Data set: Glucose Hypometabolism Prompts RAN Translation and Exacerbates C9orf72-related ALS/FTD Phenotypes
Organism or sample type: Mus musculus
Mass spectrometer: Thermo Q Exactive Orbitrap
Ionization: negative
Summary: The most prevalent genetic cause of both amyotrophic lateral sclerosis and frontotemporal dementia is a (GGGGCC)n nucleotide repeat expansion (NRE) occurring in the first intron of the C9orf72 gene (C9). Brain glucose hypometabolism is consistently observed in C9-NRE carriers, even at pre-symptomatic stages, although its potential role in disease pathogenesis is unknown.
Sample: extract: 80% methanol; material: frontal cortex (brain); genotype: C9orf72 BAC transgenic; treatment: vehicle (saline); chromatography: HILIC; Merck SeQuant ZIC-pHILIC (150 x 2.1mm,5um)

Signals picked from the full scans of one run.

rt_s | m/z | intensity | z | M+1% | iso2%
914 | 391.021 | 3.8e4 | - | - | -
914 | 451.949 | 3.0e4 | - | - | -
914 | 332.960 | 2.6e4 | - | - | -
914 | 310.966 | 2.4e4 | - | - | -
915 | 213.002 | 1.1e5 | - | - | -
915 | 174.992 | 8.7e4 | - | - | -
915 | 151.051 | 6.2e4 | - | - | -
915 | 171.103 | 5.9e4 | - | - | -
915 | 166.054 | 4.8e4 | - | - | -
915 | 132.982 | 4.6e4 | - | - | -
915 | 119.039 | 4.5e4 | - | - | -
915 | 273.023 | 4.0e4 | - | - | -
915 | 405.029 | 3.4e4 | - | - | -
915 | 232.988 | 2.8e4 | - | - | -
915 | 167.046 | 2.7e4 | - | - | -
915 | 138.031 | 2.3e4 | - | - | -
915 | 262.057 | 2.3e4 | - | - | -
916 | 293.997 | 2.2e5 | 1 | 18 | 21
916 | 114.020 | 1.7e5 | - | - | -
916 | 120.035 | 8.5e4 | - | - | -
916 | 273.010 | 8.3e4 | - | - | -
916 | 213.026 | 4.5e4 | - | - | -
916 | 169.051 | 2.5e4 | - | - | -
916 | 296.998 | 2.5e4 | - | - | -
916 | 186.077 | 2.3e4 | - | - | -
916 | 288.988 | 2.2e4 | - | - | -
918 | 112.999 | 2.6e5 | - | - | -
918 | 191.090 | 1.7e5 | - | - | -
918 | 151.040 | 7.5e4 | - | - | -
918 | 115.076 | 5.3e4 | - | - | -
918 | 139.015 | 5.3e4 | - | - | -
918 | 83.025 | 4.4e4 | - | - | -
918 | 190.659 | 3.9e4 | - | - | -
918 | 152.996 | 3.0e4 | - | - | -
919 | 191.011 | 3.3e5 | 1 | 8 | -
919 | 99.007 | 2.9e5 | - | - | -
919 | 135.031 | 5.1e4 | - | - | -
919 | 449.952 | 3.7e4 | - | - | -
919 | 132.868 | 2.8e4 | - | - | -
920 | 217.003 | 2.7e5 | - | - | -
920 | 371.974 | 2.7e5 | - | - | -
920 | 191.027 | 2.7e5 | - | - | -
920 | 450.948 | 1.2e5 | - | - | -
920 | 191.036 | 4.9e4 | - | - | -
920 | 125.044 | 3.6e4 | - | - | -
920 | 250.987 | 2.3e4 | - | - | -
922 | 201.026 | 1.1e5 | - | - | -
922 | 168.067 | 2.9e4 | - | - | -
922 | 185.118 | 2.3e4 | - | - | -
923 | 191.040 | 3.6e4 | - | - | -
923 | 119.069 | 2.5e4 | - | - | -
923 | 124.051 | 2.3e4 | - | - | -
924 | 98.967 | 8.0e4 | - | - | -
924 | 119.031 | 3.6e4 | - | - | -
924 | 190.991 | 3.4e4 | - | - | -
924 | 157.014 | 2.9e4 | - | - | -
924 | 89.046 | 2.3e4 | - | - | -
924 | 134.865 | 2.2e4 | - | - | -
925 | 175.025 | 2.8e5 | 1 | 9 | -
925 | 75.009 | 2.8e5 | - | - | -
925 | 191.088 | 1.3e5 | 1 | 10 | -
925 | 179.045 | 3.5e4 | - | - | -
925 | 209.009 | 3.4e4 | - | - | -
925 | 296.990 | 2.8e4 | - | - | -
925 | 191.042 | 2.6e4 | - | - | -
925 | 192.066 | 2.2e4 | - | - | -
927 | 190.948 | 1.4e5 | - | - | -
927 | 131.071 | 3.9e4 | - | - | -
927 | 444.069 | 3.0e4 | - | - | -
927 | 187.025 | 2.8e4 | - | - | -
927 | 223.025 | 2.6e4 | - | - | -
927 | 192.032 | 2.2e4 | - | - | -
928 | 422.088 | 3.5e5 | 1 | 17 | 5
928 | 191.004 | 6.3e4 | - | - | -
928 | 154.087 | 5.1e4 | - | - | -
928 | 293.063 | 2.9e4 | - | - | -
928 | 235.046 | 2.3e4 | - | - | -
929 | 191.384 | 3.2e4 | - | - | -
929 | 145.087 | 2.3e4 | - | - | -
930 | 99.009 | 1.2e5 | - | - | -
930 | 109.029 | 3.3e4 | - | - | -
932 | 484.049 | 1.7e5 | 1 | 19 | -
932 | 271.082 | 4.1e4 | - | - | -
933 | 255.107 | 1.4e5 | 1 | 10 | -
933 | 126.031 | 1.3e5 | - | - | -
933 | 636.178 | 5.4e4 | - | - | -
933 | 174.102 | 4.1e4 | - | - | -
933 | 215.993 | 3.3e4 | - | - | -
933 | 337.111 | 3.0e4 | - | - | -
933 | 111.028 | 2.3e4 | - | - | -
934 | 131.083 | 1.3e5 | - | - | -
934 | 162.020 | 8.8e4 | - | - | -
934 | 139.051 | 3.1e4 | - | - | -
934 | 128.030 | 2.4e4 | - | - | -
934 | 176.035 | 2.3e4 | - | - | -
934 | 218.006 | 2.2e4 | - | - | -
936 | 269.518 | 8.0e4 | 2 | 20 | -
936 | 125.900 | 4.5e4 | - | - | -
936 | 214.969 | 4.0e4 | - | - | -
936 | 119.031 | 3.6e4 | - | - | -
937 | 318.512 | 1.0e5 | - | - | -
937 | 308.507 | 8.9e4 | 2 | 26 | -
937 | 260.513 | 4.7e4 | - | - | -
937 | 406.543 | 2.5e4 | - | - | -
939 | 638.031 | 6.2e4 | - | - | -
939 | 115.015 | 2.7e4 | - | - | -
941 | 159.985 | 1.5e5 | - | - | -
941 | 342.960 | 4.0e4 | - | - | -
941 | 96.987 | 2.3e4 | - | - | -
941 | 170.082 | 2.3e4 | - | - | -
942 | 386.033 | 8.8e4 | - | - | -
943 | 191.092 | 9.0e4 | - | - | -
943 | 190.952 | 7.5e4 | - | - | -
943 | 330.902 | 2.7e4 | - | - | -
944 | 121.031 | 3.3e5 | - | - | -
944 | 75.009 | 2.7e5 | - | - | -
944 | 125.900 | 3.8e4 | - | - | -
944 | 138.986 | 2.4e4 | - | - | -
946 | 307.080 | 4.0e4 | - | - | -
946 | 128.040 | 2.7e4 | - | - | -
947 | 135.031 | 4.8e4 | - | - | -
948 | 122.025 | 2.0e5 | - | - | -
948 | 161.009 | 8.9e4 | - | - | -
948 | 252.924 | 8.5e4 | - | - | -
948 | 119.031 | 3.4e4 | - | - | -
948 | 295.996 | 2.7e4 | - | - | -
950 | 406.902 | 1.4e5 | 1 | 26 | -
950 | 161.036 | 2.4e4 | - | - | -
951 | 154.966 | 1.9e5 | - | - | -
951 | 338.989 | 1.1e5 | - | - | -
951 | 190.952 | 7.1e4 | - | - | -
951 | 155.035 | 3.1e4 | - | - | -
951 | 138.031 | 2.4e4 | - | - | -
952 | 191.091 | 6.5e4 | - | - | -
954 | 191.012 | 1.6e5 | - | - | -
954 | 432.126 | 1.0e5 | 1 | 16 | -
954 | 234.914 | 3.7e4 | - | - | -
955 | 171.020 | 2.7e4 | - | - | -
955 | 128.040 | 2.6e4 | - | - | -
957 | 484.879 | 3.5e4 | - | - | -
957 | 521.983 | 3.3e4 | - | - | -
957 | 240.871 | 2.8e4 | - | - | -
957 | 143.046 | 2.6e4 | - | - | -
957 | 234.872 | 2.5e4 | - | - | -
959 | 116.983 | 9.3e4 | - | - | -
959 | 125.900 | 3.7e4 | - | - | -
959 | 223.025 | 2.7e4 | - | - | -
960 | 404.131 | 8.5e4 | 1 | 19 | -
960 | 260.976 | 5.2e4 | - | - | -
960 | 135.031 | 4.0e4 | - | - | -
964 | 262.954 | 2.4e4 | - | - | -
965 | 579.027 | 8.7e4 | - | - | -
965 | 89.022 | 3.6e4 | - | - | -
965 | 119.031 | 3.5e4 | - | - | -
965 | 141.011 | 2.3e4 | - | - | -
965 | 128.030 | 2.2e4 | - | - | -
967 | 189.004 | 3.5e4 | - | - | -
967 | 390.115 | 2.6e4 | - | - | -
967 | 209.030 | 2.5e4 | - | - | -
968 | 294.029 | 2.4e4 | - | - | -
968 | 289.010 | 2.3e4 | - | - | -
969 | 125.900 | 3.3e4 | - | - | -
973 | 141.022 | 2.5e4 | - | - | -
975 | 237.007 | 3.5e5 | 1 | 7 | 5
975 | 85.029 | 3.0e5 | 1 | 6 | -
979 | 89.047 | 2.2e4 | - | - | -
980 | 248.023 | 6.3e4 | - | - | -
980 | 204.034 | 2.3e4 | - | - | -
981 | 133.014 | 1.9e5 | - | - | -
984 | 125.900 | 3.5e4 | - | - | -
984 | 204.970 | 3.2e4 | - | - | -
986 | 197.009 | 2.6e4 | - | - | -
987 | 181.009 | 8.6e4 | - | - | -
987 | 100.004 | 6.3e4 | - | - | -
988 | 246.981 | 5.6e4 | - | - | -
990 | 114.020 | 1.6e5 | - | - | -
990 | 125.900 | 3.2e4 | - | - | -
990 | 141.011 | 2.6e4 | - | - | -
991 | 205.072 | 2.6e4 | - | - | -
994 | 158.993 | 6.0e4 | - | - | -
994 | 286.974 | 2.2e4 | - | - | -
996 | 208.935 | 2.3e5 | - | - | -
1000 | 174.955 | 1.1e5 | - | - | -
1000 | 89.002 | 2.2e4 | - | - | -
1002 | 345.016 | 2.6e4 | - | - | -
1003 | 305.023 | 7.1e4 | - | - | -
1003 | 114.936 | 6.9e4 | - | - | -
1003 | 119.031 | 3.4e4 | - | - | -
1003 | 139.007 | 3.1e4 | - | - | -
1003 | 364.961 | 3.0e4 | - | - | -
1003 | 141.011 | 2.6e4 | - | - | -
1003 | 223.025 | 2.5e4 | - | - | -
1003 | 128.030 | 2.2e4 | - | - | -
1004 | 210.932 | 9.0e4 | - | - | -
1004 | 286.912 | 5.9e4 | - | - | -
1004 | 292.892 | 3.2e4 | - | - | -
1004 | 328.984 | 2.7e4 | - | - | -
1006 | 310.902 | 6.7e4 | - | - | -
1006 | 233.924 | 3.7e4 | - | - | -
1007 | 179.035 | 4.0e4 | - | - | -
1007 | 234.976 | 3.5e4 | - | - | -
1007 | 135.031 | 3.4e4 | - | - | -
1007 | 209.934 | 2.3e4 | - | - | -
1008 | 142.996 | 7.0e4 | - | - | -
1011 | 119.031 | 3.2e4 | - | - | -
1011 | 239.140 | 2.8e4 | - | - | -
1011 | 125.900 | 2.6e4 | - | - | -
1013 | 233.978 | 4.7e4 | 1 | 24 | -
1013 | 158.910 | 2.5e4 | - | - | -
1014 | 108.045 | 4.7e4 | - | - | -
1014 | 282.958 | 4.2e4 | - | - | -
1018 | 223.020 | 1.5e5 | - | - | -
1019 | 154.947 | 1.2e5 | - | - | -
1019 | 237.124 | 5.6e4 | - | - | -
1019 | 138.056 | 3.5e4 | - | - | -
1021 | 232.925 | 2.2e5 | - | - | -
1021 | 171.078 | 3.1e4 | - | - | -
1021 | 234.921 | 2.6e4 | - | - | -
1022 | 173.957 | 1.6e5 | 1 | 18 | -
1022 | 292.946 | 7.7e4 | - | - | -
1022 | 534.887 | 2.3e4 | - | - | -
1023 | 119.031 | 3.2e4 | - | - | -
1023 | 237.004 | 2.8e4 | - | - | -
1026 | 434.928 | 2.4e4 | - | - | -
1027 | 141.011 | 2.8e4 | - | - | -
1030 | 209.009 | 2.9e5 | 1 | 10 | -
1030 | 263.013 | 4.4e4 | - | - | -
1030 | 314.930 | 2.5e4 | - | - | -
1031 | 288.909 | 2.9e4 | - | - | -
1033 | 313.931 | 1.4e5 | - | - | -
1033 | 170.997 | 9.2e4 | - | - | -
1033 | 236.953 | 3.9e4 | - | - | -
1033 | 210.992 | 2.3e4 | - | - | -
1034 | 116.972 | 4.5e4 | - | - | -
1034 | 119.031 | 3.0e4 | - | - | -
1034 | 291.027 | 2.8e4 | - | - | -
1034 | 237.950 | 2.6e4 | - | - | -
1036 | 235.954 | 3.3e5 | - | - | -
1036 | 178.044 | 1.5e5 | - | - | -
1036 | 172.970 | 3.8e4 | - | - | -
1036 | 119.069 | 2.3e4 | - | - | -
1037 | 100.986 | 4.6e4 | - | - | -
1037 | 387.026 | 3.9e4 | - | - | -
1040 | 127.001 | 3.1e4 | - | - | -
1041 | 263.035 | 1.2e5 | - | - | -
1041 | 196.903 | 4.4e4 | - | - | -
1041 | 143.021 | 4.0e4 | - | - | -
1041 | 89.027 | 3.1e4 | - | - | -
1041 | 141.023 | 2.8e4 | - | - | -
1042 | 109.041 | 1.5e5 | - | - | -
1042 | 125.900 | 2.5e4 | - | - | -
1044 | 292.958 | 5.7e4 | - | - | -
1044 | 202.943 | 4.3e4 | - | - | -
1045 | 195.906 | 1.7e5 | - | - | -
1045 | 342.044 | 6.8e4 | - | - | -
1046 | 302.052 | 2.2e5 | 1 | 11 | -
1048 | 273.883 | 6.2e4 | - | - | -
1048 | 229.954 | 3.2e4 | - | - | -
1049 | 272.883 | 2.8e5 | - | - | -
1049 | 350.861 | 5.4e4 | - | - | -
1049 | 274.881 | 3.3e4 | - | - | -
1049 | 388.892 | 3.2e4 | - | - | -
1049 | 117.929 | 3.1e4 | - | - | -
1049 | 488.906 | 2.4e4 | - | - | -
1050 | 137.004 | 3.0e5 | - | - | -
1050 | 110.025 | 1.7e5 | - | - | -
1050 | 192.911 | 5.5e4 | - | - | -
1052 | 75.009 | 3.1e5 | - | - | -
1052 | 116.929 | 2.6e5 | - | - | -
1052 | 452.939 | 3.1e4 | - | - | -
1052 | 334.969 | 2.5e4 | - | - | -
1053 | 214.981 | 1.1e5 | - | - | -
1053 | 328.925 | 8.3e4 | - | - | -
1053 | 180.017 | 4.2e4 | - | - | -
1053 | 112.015 | 2.7e4 | - | - | -
